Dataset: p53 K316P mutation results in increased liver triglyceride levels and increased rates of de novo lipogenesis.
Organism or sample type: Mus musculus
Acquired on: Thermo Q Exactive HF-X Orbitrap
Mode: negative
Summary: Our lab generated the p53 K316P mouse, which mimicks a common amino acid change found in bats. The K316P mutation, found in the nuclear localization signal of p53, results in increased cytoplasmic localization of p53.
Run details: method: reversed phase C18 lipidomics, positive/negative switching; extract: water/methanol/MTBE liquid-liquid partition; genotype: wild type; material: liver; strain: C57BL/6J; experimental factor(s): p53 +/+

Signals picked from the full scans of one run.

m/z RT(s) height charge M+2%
1852.6636 1034 6.5e5 1 -
313.0481 1034 1.6e5 - -
430.9951 1034 1.3e5 - -
496.1002 1034 1.1e5 - -
843.8927 1035 2.4e5 - -
455.0139 1035 1.5e5 - -
401.0034 1035 1.0e5 - -
1797.2172 1037 7.5e5 - -
1825.2446 1037 2.0e5 - -
864.5250 1037 1.6e5 - -
286.9931 1037 1.6e5 - -
437.0231 1037 1.4e5 - -
380.9975 1037 1.3e5 - -
396.9915 1037 1.2e5 - -
441.2533 1038 2.9e5 - -
871.9240 1038 1.7e5 - -
264.9906 1038 1.4e5 - -
451.0013 1038 1.4e5 - -
350.9887 1038 1.4e5 - -
216.9892 1038 1.3e5 - -
452.9984 1038 1.0e5 - -
365.0039 1038 9.3e4 - -
862.5899 1040 4.0e5 1 -
366.9819 1040 1.3e5 - -
1075.0719 1040 1.2e5 - -
342.9996 1040 9.6e4 - -
1800.1201 1041 8.5e5 - -
863.5132 1041 4.7e5 - -
333.1358 1041 1.8e5 - -
971.0370 1041 1.5e5 - -
348.9911 1041 1.2e5 - -
1789.6259 1043 4.1e5 1 -
801.8449 1043 2.7e5 - -
1394.2521 1043 1.9e5 - -
851.5667 1043 1.6e5 - -
355.0202 1043 1.4e5 - -
515.0333 1043 1.3e5 - -
499.0208 1043 1.0e5 - -
218.7273 1044 3.2e5 - -
529.3061 1044 1.7e5 - -
